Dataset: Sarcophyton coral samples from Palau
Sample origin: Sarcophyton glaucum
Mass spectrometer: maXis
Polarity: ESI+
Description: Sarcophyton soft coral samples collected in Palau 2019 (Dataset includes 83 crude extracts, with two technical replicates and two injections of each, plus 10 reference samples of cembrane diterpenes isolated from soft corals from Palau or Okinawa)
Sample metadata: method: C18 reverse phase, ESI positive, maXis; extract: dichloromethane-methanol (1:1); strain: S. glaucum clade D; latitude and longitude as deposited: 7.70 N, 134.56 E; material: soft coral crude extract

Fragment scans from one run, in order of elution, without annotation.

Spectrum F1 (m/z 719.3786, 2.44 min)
mass 325.129 | height 337
mass 354.169 | height 88
mass 355.175 | height 94
mass 357.192 | height 93
mass 360.204 | height 135
mass 369.158 | height 302
mass 370.164 | height 184
mass 371.173 | height 999
mass 372.177 | height 241
mass 373.189 | height 319

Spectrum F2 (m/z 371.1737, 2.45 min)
mass 173.034 | height 70
mass 257.099 | height 92
mass 325.129 | height 999
mass 326.133 | height 148
mass 339.146 | height 138
mass 340.149 | height 41
mass 353.161 | height 36
mass 369.161 | height 43
mass 371.173 | height 222

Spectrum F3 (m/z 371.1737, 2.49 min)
mass 173.033 | height 244
mass 257.098 | height 219
mass 309.169 | height 73
mass 325.129 | height 999
mass 326.132 | height 101
mass 327.140 | height 52
mass 339.146 | height 214
mass 354.170 | height 68
mass 369.159 | height 171
mass 371.175 | height 352

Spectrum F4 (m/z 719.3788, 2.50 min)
mass 257.099 | height 144
mass 325.129 | height 174
mass 354.171 | height 128
mass 360.205 | height 251
mass 369.157 | height 448
mass 370.164 | height 422
mass 371.173 | height 999
mass 372.176 | height 221
mass 373.188 | height 223
mass 387.168 | height 130

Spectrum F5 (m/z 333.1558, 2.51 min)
mass 105.037 | height 230
mass 119.055 | height 266
mass 131.057 | height 182
mass 135.052 | height 220
mass 145.073 | height 250
mass 149.070 | height 177
mass 157.076 | height 206
mass 161.070 | height 218
mass 177.068 | height 174
mass 333.156 | height 999

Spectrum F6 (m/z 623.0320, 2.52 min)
mass 331.943 | height 92
mass 393.962 | height 164
mass 413.969 | height 103
mass 455.981 | height 141
mass 475.988 | height 159
mass 477.985 | height 281
mass 540.003 | height 798
mass 541.007 | height 102
mass 558.015 | height 244
mass 623.032 | height 999

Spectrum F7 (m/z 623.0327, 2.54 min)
mass 331.943 | height 94
mass 393.963 | height 174
mass 413.970 | height 111
mass 415.965 | height 125
mass 455.982 | height 138
mass 475.989 | height 176
mass 477.984 | height 318
mass 540.004 | height 766
mass 558.014 | height 253
mass 623.032 | height 999

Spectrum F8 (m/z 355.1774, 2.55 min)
mass 105.037 | height 70
mass 109.032 | height 66
mass 119.057 | height 103
mass 131.055 | height 59
mass 133.072 | height 88
mass 143.058 | height 61
mass 145.074 | height 62
mass 171.096 | height 61
mass 353.164 | height 73
mass 355.177 | height 999

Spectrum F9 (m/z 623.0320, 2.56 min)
mass 331.943 | height 105
mass 393.963 | height 192
mass 413.971 | height 112
mass 415.964 | height 105
mass 455.983 | height 165
mass 475.990 | height 197
mass 477.984 | height 334
mass 540.003 | height 849
mass 558.015 | height 290
mass 623.032 | height 999

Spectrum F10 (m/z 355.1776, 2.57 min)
mass 93.035 | height 59
mass 107.053 | height 56
mass 119.055 | height 87
mass 157.078 | height 55
mass 167.042 | height 51
mass 169.078 | height 52
mass 187.046 | height 68
mass 339.181 | height 55
mass 353.160 | height 73
mass 355.178 | height 999

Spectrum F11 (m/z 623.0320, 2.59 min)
mass 331.941 | height 103
mass 393.963 | height 176
mass 413.969 | height 130
mass 415.965 | height 111
mass 455.981 | height 173
mass 475.989 | height 165
mass 477.985 | height 318
mass 540.004 | height 847
mass 558.014 | height 273
mass 623.032 | height 999

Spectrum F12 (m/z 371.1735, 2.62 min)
mass 257.100 | height 46
mass 313.129 | height 999
mass 314.133 | height 164
mass 325.129 | height 177
mass 339.144 | height 36
mass 371.174 | height 533

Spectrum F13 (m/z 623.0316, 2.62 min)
mass 393.963 | height 177
mass 413.971 | height 100
mass 415.965 | height 117
mass 455.982 | height 151
mass 475.990 | height 192
mass 477.985 | height 294
mass 540.003 | height 782
mass 541.009 | height 89
mass 558.015 | height 262
mass 623.032 | height 999

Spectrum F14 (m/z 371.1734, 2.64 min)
mass 313.128 | height 999
mass 314.132 | height 112
mass 325.129 | height 569
mass 326.131 | height 92
mass 327.144 | height 41
mass 339.146 | height 101
mass 341.159 | height 30
mass 353.164 | height 38
mass 371.174 | height 588

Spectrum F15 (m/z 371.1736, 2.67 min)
mass 313.128 | height 565
mass 314.130 | height 104
mass 325.128 | height 999
mass 326.131 | height 99
mass 327.145 | height 529
mass 339.145 | height 119
mass 341.161 | height 344
mass 353.161 | height 129
mass 369.160 | height 121
mass 371.173 | height 864

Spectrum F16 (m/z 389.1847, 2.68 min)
mass 327.179 | height 315
mass 341.125 | height 206
mass 341.163 | height 440
mass 355.180 | height 215
mass 357.155 | height 254
mass 371.179 | height 216
mass 373.188 | height 282
mass 387.173 | height 448
mass 387.205 | height 999
mass 389.186 | height 936

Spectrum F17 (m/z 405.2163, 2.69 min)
mass 327.180 | height 54
mass 345.157 | height 44
mass 373.189 | height 999
mass 374.193 | height 183
mass 403.201 | height 66
mass 405.217 | height 380

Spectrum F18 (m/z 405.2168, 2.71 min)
mass 327.182 | height 78
mass 345.156 | height 224
mass 346.159 | height 39
mass 371.174 | height 31
mass 373.189 | height 999
mass 374.193 | height 210
mass 375.198 | height 42
mass 387.170 | height 39
mass 403.202 | height 101
mass 405.218 | height 463

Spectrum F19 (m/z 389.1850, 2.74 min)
mass 203.048 | height 115
mass 287.112 | height 111
mass 339.145 | height 268
mass 341.161 | height 729
mass 342.162 | height 111
mass 357.160 | height 208
mass 371.177 | height 223
mass 387.169 | height 228
mass 387.207 | height 443
mass 389.186 | height 999

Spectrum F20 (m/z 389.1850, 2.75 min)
mass 159.091 | height 85
mass 339.148 | height 240
mass 341.163 | height 292
mass 343.174 | height 101
mass 357.158 | height 342
mass 371.171 | height 113
mass 373.190 | height 88
mass 387.174 | height 144
mass 387.205 | height 334
mass 389.185 | height 999

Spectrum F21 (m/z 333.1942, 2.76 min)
mass 105.038 | height 999
mass 119.055 | height 785
mass 133.072 | height 789
mass 135.052 | height 965
mass 143.058 | height 890
mass 145.074 | height 914
mass 149.069 | height 785
mass 157.075 | height 801
mass 159.091 | height 682
mass 161.071 | height 921

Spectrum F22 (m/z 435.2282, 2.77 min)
mass 293.122 | height 220
mass 319.139 | height 100
mass 359.174 | height 122
mass 375.205 | height 119
mass 389.185 | height 999
mass 390.189 | height 277
mass 403.200 | height 524
mass 404.205 | height 197
mass 433.212 | height 243
mass 435.228 | height 355

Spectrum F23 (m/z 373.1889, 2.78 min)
mass 188.024 | height 30
mass 201.068 | height 58
mass 313.127 | height 36
mass 327.142 | height 18
mass 339.146 | height 33
mass 353.163 | height 16
mass 355.176 | height 27
mass 357.191 | height 18
mass 371.174 | height 91
mass 373.189 | height 999

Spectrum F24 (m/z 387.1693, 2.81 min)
mass 149.032 | height 55
mass 203.048 | height 62
mass 215.048 | height 999
mass 216.051 | height 81
mass 247.113 | height 82
mass 287.112 | height 45
mass 355.142 | height 281
mass 357.159 | height 50
mass 385.191 | height 410
mass 387.172 | height 115

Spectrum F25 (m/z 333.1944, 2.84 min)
mass 105.038 | height 943
mass 119.055 | height 954
mass 121.071 | height 737
mass 131.057 | height 790
mass 133.073 | height 686
mass 135.052 | height 902
mass 145.075 | height 894
mass 149.070 | height 999
mass 157.076 | height 804
mass 159.092 | height 674

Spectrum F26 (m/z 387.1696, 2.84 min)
mass 149.032 | height 61
mass 215.048 | height 599
mass 247.112 | height 50
mass 327.147 | height 65
mass 341.164 | height 50
mass 355.142 | height 194
mass 357.156 | height 65
mass 367.182 | height 54
mass 385.190 | height 999
mass 387.174 | height 130

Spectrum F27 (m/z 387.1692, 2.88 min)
mass 133.072 | height 73
mass 157.074 | height 85
mass 163.047 | height 77
mass 215.048 | height 184
mass 301.130 | height 87
mass 341.160 | height 96
mass 359.176 | height 92
mass 371.176 | height 95
mass 385.190 | height 999
mass 387.172 | height 375

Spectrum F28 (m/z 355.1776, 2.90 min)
mass 95.052 | height 169
mass 107.052 | height 154
mass 119.055 | height 229
mass 133.074 | height 226
mass 149.069 | height 139
mass 151.049 | height 284
mass 159.090 | height 240
mass 173.110 | height 189
mass 353.163 | height 467
mass 355.178 | height 999

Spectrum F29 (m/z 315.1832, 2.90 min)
mass 105.038 | height 960
mass 107.054 | height 855
mass 119.055 | height 999
mass 131.057 | height 943
mass 133.072 | height 737
mass 135.052 | height 873
mass 143.058 | height 859
mass 145.075 | height 853
mass 149.069 | height 737
mass 159.091 | height 833

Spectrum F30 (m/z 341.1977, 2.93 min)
mass 93.036 | height 62
mass 105.038 | height 56
mass 119.055 | height 83
mass 131.055 | height 74
mass 145.076 | height 72
mass 149.070 | height 56
mass 157.078 | height 66
mass 159.056 | height 67
mass 339.182 | height 84
mass 341.197 | height 999

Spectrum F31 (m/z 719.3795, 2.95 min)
mass 353.162 | height 338
mass 354.169 | height 284
mass 355.177 | height 176
mass 369.159 | height 126
mass 371.174 | height 999
mass 372.179 | height 213
mass 373.189 | height 753
mass 374.194 | height 158
mass 375.205 | height 120
mass 389.186 | height 133

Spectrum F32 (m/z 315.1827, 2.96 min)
mass 105.037 | height 999
mass 119.054 | height 921
mass 131.057 | height 866
mass 143.058 | height 818
mass 145.075 | height 953
mass 147.053 | height 730
mass 157.077 | height 815
mass 159.091 | height 777
mass 161.071 | height 959
mass 171.092 | height 897

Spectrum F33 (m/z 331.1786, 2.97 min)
mass 105.037 | height 867
mass 107.053 | height 728
mass 119.055 | height 847
mass 133.073 | height 864
mass 135.052 | height 784
mass 145.074 | height 913
mass 149.069 | height 999
mass 159.091 | height 758
mass 161.070 | height 821
mass 177.068 | height 698

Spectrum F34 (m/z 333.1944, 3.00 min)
mass 105.037 | height 775
mass 107.053 | height 655
mass 119.055 | height 799
mass 133.073 | height 969
mass 135.052 | height 646
mass 143.058 | height 723
mass 145.074 | height 903
mass 157.075 | height 999
mass 159.092 | height 814
mass 161.071 | height 952

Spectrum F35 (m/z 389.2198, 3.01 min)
mass 107.053 | height 45
mass 157.075 | height 41
mass 161.070 | height 40
mass 341.162 | height 55
mass 359.172 | height 78
mass 371.173 | height 53
mass 373.187 | height 51
mass 387.170 | height 126
mass 387.205 | height 348
mass 389.220 | height 999

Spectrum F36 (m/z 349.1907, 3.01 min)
mass 105.038 | height 825
mass 107.054 | height 555
mass 119.055 | height 784
mass 121.071 | height 629
mass 131.058 | height 874
mass 133.072 | height 999
mass 145.074 | height 868
mass 149.070 | height 582
mass 161.071 | height 812
mass 175.089 | height 674

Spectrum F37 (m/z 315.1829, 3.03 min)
mass 105.037 | height 947
mass 119.055 | height 945
mass 131.057 | height 765
mass 133.072 | height 865
mass 143.059 | height 720
mass 145.075 | height 999
mass 157.075 | height 951
mass 159.092 | height 816
mass 161.071 | height 723
mass 282.228 | height 883

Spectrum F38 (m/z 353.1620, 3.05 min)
mass 105.037 | height 143
mass 107.053 | height 114
mass 119.053 | height 112
mass 133.072 | height 121
mass 143.058 | height 101
mass 145.074 | height 151
mass 157.074 | height 115
mass 159.090 | height 123
mass 173.073 | height 103
mass 353.162 | height 999

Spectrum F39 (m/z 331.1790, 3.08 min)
mass 105.038 | height 999
mass 119.055 | height 915
mass 121.071 | height 709
mass 131.057 | height 950
mass 133.071 | height 672
mass 135.052 | height 807
mass 143.058 | height 686
mass 145.074 | height 797
mass 171.093 | height 684
mass 177.066 | height 667

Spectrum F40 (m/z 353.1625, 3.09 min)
mass 105.037 | height 477
mass 121.071 | height 385
mass 131.057 | height 564
mass 133.073 | height 439
mass 145.075 | height 469
mass 157.075 | height 396
mass 159.091 | height 383
mass 165.066 | height 360
mass 173.108 | height 360
mass 353.161 | height 999

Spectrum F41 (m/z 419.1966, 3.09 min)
mass 217.100 | height 129
mass 315.143 | height 108
mass 343.141 | height 353
mass 361.153 | height 396
mass 373.188 | height 92
mass 385.190 | height 999
mass 386.195 | height 222
mass 401.185 | height 135
mass 417.216 | height 165
mass 419.197 | height 175

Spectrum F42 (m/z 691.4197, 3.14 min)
mass 313.201 | height 221
mass 314.205 | height 48
mass 353.162 | height 38
mass 354.166 | height 36
mass 355.178 | height 302
mass 356.181 | height 68
mass 357.194 | height 999
mass 358.197 | height 229
mass 359.207 | height 140
mass 375.205 | height 170

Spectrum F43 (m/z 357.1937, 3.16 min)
mass 107.053 | height 49
mass 119.056 | height 89
mass 121.071 | height 46
mass 133.073 | height 50
mass 147.089 | height 52
mass 157.078 | height 48
mass 313.167 | height 197
mass 313.202 | height 220
mass 355.178 | height 370
mass 357.193 | height 999

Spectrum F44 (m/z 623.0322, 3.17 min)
mass 393.962 | height 168
mass 413.970 | height 129
mass 415.965 | height 123
mass 455.981 | height 151
mass 475.990 | height 170
mass 477.985 | height 340
mass 540.004 | height 849
mass 541.005 | height 100
mass 558.015 | height 272
mass 623.032 | height 999

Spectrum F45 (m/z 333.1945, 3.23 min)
mass 105.037 | height 999
mass 107.053 | height 741
mass 119.055 | height 904
mass 133.073 | height 977
mass 135.052 | height 909
mass 145.074 | height 844
mass 147.090 | height 676
mass 157.076 | height 697
mass 159.092 | height 873
mass 161.070 | height 703

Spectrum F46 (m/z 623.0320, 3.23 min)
mass 393.963 | height 181
mass 413.969 | height 121
mass 415.966 | height 103
mass 455.981 | height 136
mass 475.990 | height 181
mass 477.985 | height 304
mass 540.004 | height 851
mass 541.007 | height 98
mass 558.015 | height 280
mass 623.031 | height 999

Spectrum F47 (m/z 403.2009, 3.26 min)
mass 219.081 | height 42
mass 341.199 | height 62
mass 343.177 | height 92
mass 357.193 | height 51
mass 359.206 | height 47
mass 371.173 | height 42
mass 385.190 | height 51
mass 401.184 | height 59
mass 401.219 | height 95
mass 403.202 | height 999

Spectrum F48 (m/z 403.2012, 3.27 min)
mass 219.079 | height 107
mass 231.082 | height 88
mass 341.191 | height 88
mass 343.175 | height 168
mass 359.177 | height 130
mass 371.176 | height 89
mass 385.187 | height 76
mass 401.187 | height 138
mass 401.223 | height 169
mass 403.201 | height 999

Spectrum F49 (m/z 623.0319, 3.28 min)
mass 393.963 | height 155
mass 413.970 | height 111
mass 415.966 | height 98
mass 455.981 | height 154
mass 475.988 | height 170
mass 477.985 | height 272
mass 540.003 | height 825
mass 541.006 | height 99
mass 558.016 | height 272
mass 623.032 | height 999

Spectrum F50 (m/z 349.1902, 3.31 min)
mass 105.038 | height 799
mass 107.053 | height 602
mass 119.055 | height 895
mass 121.035 | height 817
mass 131.056 | height 629
mass 133.072 | height 644
mass 135.052 | height 834
mass 157.075 | height 663
mass 159.091 | height 999
mass 175.088 | height 816

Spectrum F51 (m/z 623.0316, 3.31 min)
mass 393.961 | height 146
mass 413.971 | height 111
mass 415.966 | height 107
mass 455.983 | height 153
mass 475.989 | height 172
mass 477.984 | height 332
mass 540.004 | height 817
mass 541.006 | height 95
mass 558.014 | height 257
mass 623.032 | height 999

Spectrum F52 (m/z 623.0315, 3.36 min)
mass 331.943 | height 91
mass 343.213 | height 113
mass 393.962 | height 165
mass 413.971 | height 115
mass 455.983 | height 142
mass 475.990 | height 165
mass 477.985 | height 289
mass 540.003 | height 767
mass 558.015 | height 277
mass 623.032 | height 999

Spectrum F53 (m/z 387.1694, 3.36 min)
mass 287.113 | height 44
mass 299.111 | height 262
mass 300.115 | height 35
mass 313.130 | height 69
mass 353.163 | height 179
mass 354.166 | height 32
mass 357.157 | height 114
mass 371.178 | height 36
mass 385.190 | height 999

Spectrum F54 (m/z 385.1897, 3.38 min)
mass 105.038 | height 12
mass 287.107 | height 17
mass 299.112 | height 99
mass 313.129 | height 13
mass 327.144 | height 16
mass 353.161 | height 139
mass 354.167 | height 22
mass 355.172 | height 12
mass 383.171 | height 19
mass 385.190 | height 999

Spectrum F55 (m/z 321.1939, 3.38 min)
mass 105.038 | height 150
mass 107.054 | height 256
mass 109.069 | height 67
mass 119.055 | height 80
mass 125.066 | height 120
mass 133.073 | height 76
mass 135.052 | height 63
mass 145.073 | height 77
mass 153.065 | height 999
mass 154.068 | height 75

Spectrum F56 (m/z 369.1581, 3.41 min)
mass 105.037 | height 77
mass 107.053 | height 87
mass 121.071 | height 85
mass 131.057 | height 84
mass 133.073 | height 102
mass 145.074 | height 99
mass 149.069 | height 73
mass 159.091 | height 91
mass 183.094 | height 85
mass 369.158 | height 999

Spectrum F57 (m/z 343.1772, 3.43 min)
mass 105.036 | height 22
mass 107.052 | height 17
mass 131.057 | height 16
mass 133.073 | height 16
mass 135.052 | height 23
mass 145.074 | height 25
mass 147.054 | height 19
mass 183.095 | height 22
mass 341.197 | height 22
mass 343.177 | height 999

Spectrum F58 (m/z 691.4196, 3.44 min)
mass 339.183 | height 111
mass 340.187 | height 41
mass 341.197 | height 52
mass 343.177 | height 60
mass 343.213 | height 91
mass 355.178 | height 479
mass 356.182 | height 126
mass 357.193 | height 999
mass 358.197 | height 223
mass 359.207 | height 135

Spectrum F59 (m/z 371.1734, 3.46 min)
mass 119.055 | height 110
mass 131.057 | height 122
mass 135.052 | height 114
mass 297.130 | height 158
mass 311.146 | height 133
mass 339.143 | height 125
mass 353.160 | height 112
mass 355.178 | height 392
mass 369.158 | height 296
mass 371.173 | height 999

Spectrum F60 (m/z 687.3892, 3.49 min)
mass 339.183 | height 31
mass 353.162 | height 36
mass 355.178 | height 875
mass 356.181 | height 190
mass 357.193 | height 999
mass 358.197 | height 168
mass 359.208 | height 30
mass 373.188 | height 59

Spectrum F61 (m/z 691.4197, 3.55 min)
mass 341.197 | height 54
mass 343.214 | height 278
mass 344.218 | height 66
mass 355.178 | height 164
mass 356.182 | height 46
mass 357.193 | height 999
mass 358.197 | height 214
mass 359.204 | height 58
mass 373.189 | height 67

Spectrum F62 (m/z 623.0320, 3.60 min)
mass 393.963 | height 167
mass 413.970 | height 110
mass 415.967 | height 115
mass 455.981 | height 159
mass 475.988 | height 173
mass 477.985 | height 327
mass 540.004 | height 848
mass 541.006 | height 86
mass 558.014 | height 254
mass 623.032 | height 999

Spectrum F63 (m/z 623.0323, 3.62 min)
mass 331.943 | height 102
mass 393.963 | height 166
mass 413.970 | height 122
mass 415.965 | height 101
mass 455.982 | height 156
mass 475.990 | height 167
mass 477.985 | height 309
mass 540.004 | height 860
mass 558.015 | height 278
mass 623.032 | height 999

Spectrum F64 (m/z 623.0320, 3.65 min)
mass 331.941 | height 86
mass 393.962 | height 129
mass 413.969 | height 96
mass 415.966 | height 107
mass 455.981 | height 130
mass 475.990 | height 164
mass 477.985 | height 291
mass 540.003 | height 796
mass 558.015 | height 238
mass 623.032 | height 999

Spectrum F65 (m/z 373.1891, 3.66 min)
mass 105.037 | height 151
mass 133.072 | height 142
mass 257.100 | height 189
mass 327.180 | height 247
mass 341.160 | height 111
mass 343.180 | height 161
mass 355.176 | height 204
mass 371.173 | height 425
mass 371.207 | height 185
mass 373.190 | height 999

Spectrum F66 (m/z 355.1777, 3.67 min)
mass 105.037 | height 25
mass 107.053 | height 25
mass 133.073 | height 29
mass 145.075 | height 31
mass 149.070 | height 25
mass 177.067 | height 34
mass 311.149 | height 200
mass 325.165 | height 73
mass 353.161 | height 29
mass 355.178 | height 999

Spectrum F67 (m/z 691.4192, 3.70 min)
mass 311.149 | height 149
mass 325.166 | height 38
mass 339.181 | height 40
mass 340.189 | height 42
mass 353.163 | height 51
mass 355.178 | height 228
mass 356.182 | height 87
mass 357.194 | height 999
mass 358.197 | height 219
mass 359.207 | height 91

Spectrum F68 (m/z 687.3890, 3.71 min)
mass 311.150 | height 80
mass 341.196 | height 64
mass 353.162 | height 534
mass 354.166 | height 128
mass 355.178 | height 569
mass 356.181 | height 112
mass 357.193 | height 999
mass 358.197 | height 119
mass 359.208 | height 97
mass 371.175 | height 62

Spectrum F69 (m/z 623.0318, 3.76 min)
mass 393.963 | height 186
mass 413.971 | height 105
mass 415.966 | height 107
mass 455.982 | height 160
mass 475.990 | height 190
mass 477.985 | height 301
mass 540.004 | height 814
mass 541.006 | height 92
mass 558.016 | height 253
mass 623.032 | height 999

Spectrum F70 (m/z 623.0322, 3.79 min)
mass 393.963 | height 187
mass 413.969 | height 93
mass 415.967 | height 123
mass 455.982 | height 150
mass 475.989 | height 176
mass 477.985 | height 288
mass 540.003 | height 802
mass 541.006 | height 101
mass 558.015 | height 268
mass 623.033 | height 999

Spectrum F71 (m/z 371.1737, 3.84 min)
mass 188.021 | height 384
mass 202.039 | height 238
mass 245.061 | height 287
mass 257.062 | height 470
mass 311.149 | height 324
mass 325.130 | height 136
mass 339.145 | height 999
mass 340.148 | height 116
mass 369.193 | height 135
mass 371.173 | height 459

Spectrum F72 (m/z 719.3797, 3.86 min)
mass 202.040 | height 191
mass 311.149 | height 373
mass 339.145 | height 226
mass 353.162 | height 260
mass 354.169 | height 393
mass 355.176 | height 170
mass 371.174 | height 999
mass 372.178 | height 233
mass 373.188 | height 220
mass 387.206 | height 213

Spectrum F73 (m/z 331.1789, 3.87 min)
mass 105.038 | height 704
mass 107.054 | height 667
mass 119.055 | height 632
mass 133.073 | height 805
mass 135.052 | height 720
mass 147.054 | height 580
mass 157.075 | height 604
mass 163.051 | height 677
mass 165.066 | height 999
mass 177.068 | height 851

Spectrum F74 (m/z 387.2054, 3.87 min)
mass 124.991 | height 211
mass 285.168 | height 802
mass 286.172 | height 119
mass 327.182 | height 36
mass 387.205 | height 999

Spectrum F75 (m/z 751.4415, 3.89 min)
mass 285.168 | height 129
mass 387.206 | height 999
mass 388.209 | height 243
mass 389.213 | height 40

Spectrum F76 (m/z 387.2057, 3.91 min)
mass 105.037 | height 24
mass 119.054 | height 18
mass 124.991 | height 202
mass 285.168 | height 605
mass 286.170 | height 105
mass 327.180 | height 37
mass 355.177 | height 37
mass 385.192 | height 78
mass 387.205 | height 999

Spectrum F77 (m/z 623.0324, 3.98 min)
mass 393.962 | height 133
mass 413.968 | height 96
mass 415.965 | height 97
mass 455.982 | height 134
mass 475.988 | height 156
mass 477.985 | height 256
mass 540.004 | height 756
mass 541.006 | height 88
mass 558.014 | height 255
mass 623.032 | height 999

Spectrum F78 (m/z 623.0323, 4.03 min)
mass 393.963 | height 157
mass 413.969 | height 114
mass 415.964 | height 99
mass 455.981 | height 142
mass 475.990 | height 145
mass 477.985 | height 324
mass 540.003 | height 806
mass 541.005 | height 87
mass 558.015 | height 249
mass 623.032 | height 999

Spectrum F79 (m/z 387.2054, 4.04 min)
mass 124.991 | height 233
mass 285.168 | height 901
mass 286.171 | height 144
mass 299.112 | height 31
mass 327.180 | height 29
mass 387.205 | height 999

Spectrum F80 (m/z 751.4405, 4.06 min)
mass 285.169 | height 167
mass 286.171 | height 31
mass 371.174 | height 38
mass 387.206 | height 999
mass 388.210 | height 239
mass 389.213 | height 44
mass 401.187 | height 42
mass 401.222 | height 78
mass 403.201 | height 54
mass 405.188 | height 38

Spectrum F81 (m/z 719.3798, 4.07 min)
mass 202.039 | height 172
mass 311.149 | height 344
mass 339.146 | height 277
mass 343.213 | height 167
mass 353.163 | height 213
mass 354.170 | height 470
mass 355.175 | height 163
mass 371.174 | height 999
mass 371.206 | height 338
mass 372.178 | height 266

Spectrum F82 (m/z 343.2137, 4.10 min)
mass 105.037 | height 92
mass 119.055 | height 78
mass 121.071 | height 83
mass 145.075 | height 78
mass 157.075 | height 83
mass 159.090 | height 74
mass 161.071 | height 86
mass 171.094 | height 83
mass 341.199 | height 116
mass 343.214 | height 999

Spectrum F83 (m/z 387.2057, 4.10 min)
mass 124.992 | height 148
mass 203.083 | height 45
mass 273.131 | height 47
mass 285.168 | height 372
mass 286.172 | height 56
mass 311.186 | height 34
mass 355.178 | height 54
mass 370.201 | height 55
mass 385.190 | height 64
mass 387.206 | height 999

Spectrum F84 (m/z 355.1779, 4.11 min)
mass 91.019 | height 22
mass 121.073 | height 25
mass 131.057 | height 25
mass 133.073 | height 27
mass 177.068 | height 26
mass 241.100 | height 24
mass 297.131 | height 28
mass 327.154 | height 34
mass 337.168 | height 37
mass 355.178 | height 999

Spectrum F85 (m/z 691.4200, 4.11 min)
mass 339.182 | height 202
mass 340.188 | height 220
mass 341.197 | height 252
mass 343.214 | height 438
mass 355.178 | height 999
mass 356.182 | height 842
mass 357.193 | height 743
mass 358.197 | height 131
mass 359.207 | height 143
mass 371.211 | height 168

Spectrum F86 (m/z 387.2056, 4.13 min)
mass 124.991 | height 159
mass 203.084 | height 60
mass 273.131 | height 77
mass 285.168 | height 423
mass 286.172 | height 53
mass 311.187 | height 44
mass 355.177 | height 93
mass 370.200 | height 91
mass 385.190 | height 89
mass 387.206 | height 999

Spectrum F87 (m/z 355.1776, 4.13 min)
mass 91.020 | height 59
mass 105.038 | height 69
mass 107.054 | height 73
mass 119.054 | height 63
mass 133.072 | height 89
mass 143.057 | height 56
mass 145.073 | height 70
mass 169.077 | height 54
mass 353.161 | height 141
mass 355.178 | height 999

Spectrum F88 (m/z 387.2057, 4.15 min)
mass 124.991 | height 100
mass 285.168 | height 334
mass 286.172 | height 59
mass 311.187 | height 11
mass 327.181 | height 12
mass 355.178 | height 13
mass 357.194 | height 26
mass 385.190 | height 59
mass 387.206 | height 999

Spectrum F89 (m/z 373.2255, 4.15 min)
mass 107.053 | height 9
mass 119.056 | height 9
mass 121.073 | height 8
mass 133.072 | height 10
mass 145.074 | height 12
mass 157.075 | height 8
mass 185.110 | height 7
mass 339.145 | height 8
mass 371.210 | height 128
mass 373.226 | height 999

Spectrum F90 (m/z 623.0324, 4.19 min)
mass 393.962 | height 151
mass 413.970 | height 86
mass 415.964 | height 96
mass 455.981 | height 124
mass 475.988 | height 145
mass 477.984 | height 293
mass 540.004 | height 831
mass 541.006 | height 94
mass 558.016 | height 256
mass 623.031 | height 999

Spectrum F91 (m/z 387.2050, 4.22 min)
mass 217.101 | height 92
mass 273.131 | height 46
mass 283.151 | height 145
mass 285.171 | height 46
mass 289.129 | height 49
mass 355.178 | height 118
mass 369.192 | height 55
mass 370.200 | height 42
mass 385.190 | height 999
mass 387.205 | height 441

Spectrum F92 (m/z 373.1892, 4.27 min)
mass 105.037 | height 95
mass 107.054 | height 121
mass 131.057 | height 81
mass 133.073 | height 100
mass 145.074 | height 122
mass 157.075 | height 110
mass 197.112 | height 84
mass 371.175 | height 179
mass 371.209 | height 794
mass 373.189 | height 999

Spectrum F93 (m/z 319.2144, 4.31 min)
mass 105.038 | height 923
mass 107.053 | height 933
mass 119.055 | height 999
mass 121.071 | height 800
mass 133.073 | height 869
mass 145.074 | height 977
mass 147.090 | height 712
mass 157.076 | height 861
mass 159.091 | height 824
mass 171.092 | height 770

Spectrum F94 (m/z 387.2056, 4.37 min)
mass 271.116 | height 66
mass 283.153 | height 92
mass 327.181 | height 82
mass 341.161 | height 999
mass 342.165 | height 139
mass 355.177 | height 370
mass 356.181 | height 73
mass 385.190 | height 104
mass 385.224 | height 75
mass 387.204 | height 206

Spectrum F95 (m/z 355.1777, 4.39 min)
mass 140.995 | height 15
mass 145.075 | height 24
mass 157.075 | height 14
mass 159.009 | height 18
mass 255.119 | height 31
mass 311.156 | height 18
mass 325.162 | height 33
mass 329.168 | height 17
mass 353.160 | height 34
mass 355.178 | height 999

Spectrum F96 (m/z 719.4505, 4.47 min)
mass 369.194 | height 125
mass 370.199 | height 53
mass 371.210 | height 999
mass 372.213 | height 233
mass 373.192 | height 30
mass 373.217 | height 36
mass 387.206 | height 39
mass 389.221 | height 34

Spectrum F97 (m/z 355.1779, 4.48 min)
mass 105.037 | height 81
mass 133.073 | height 62
mass 145.073 | height 80
mass 149.068 | height 75
mass 188.058 | height 110
mass 270.107 | height 112
mass 323.184 | height 86
mass 337.164 | height 68
mass 353.162 | height 89
mass 355.178 | height 999

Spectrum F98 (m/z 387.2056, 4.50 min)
mass 203.084 | height 173
mass 283.153 | height 120
mass 313.165 | height 227
mass 325.202 | height 121
mass 355.177 | height 198
mass 369.192 | height 206
mass 370.202 | height 114
mass 385.192 | height 126
mass 385.226 | height 334
mass 387.206 | height 999

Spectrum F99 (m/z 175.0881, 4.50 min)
mass 91.020 | height 794
mass 105.037 | height 870
mass 115.024 | height 471
mass 117.039 | height 610
mass 119.055 | height 999
mass 133.036 | height 609
mass 142.048 | height 510
mass 145.038 | height 813
mass 147.053 | height 577
mass 175.088 | height 641

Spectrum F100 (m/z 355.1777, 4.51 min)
mass 107.053 | height 152
mass 119.055 | height 162
mass 131.056 | height 121
mass 143.058 | height 116
mass 155.059 | height 133
mass 159.092 | height 186
mass 175.087 | height 114
mass 323.187 | height 115
mass 339.182 | height 292
mass 355.177 | height 999
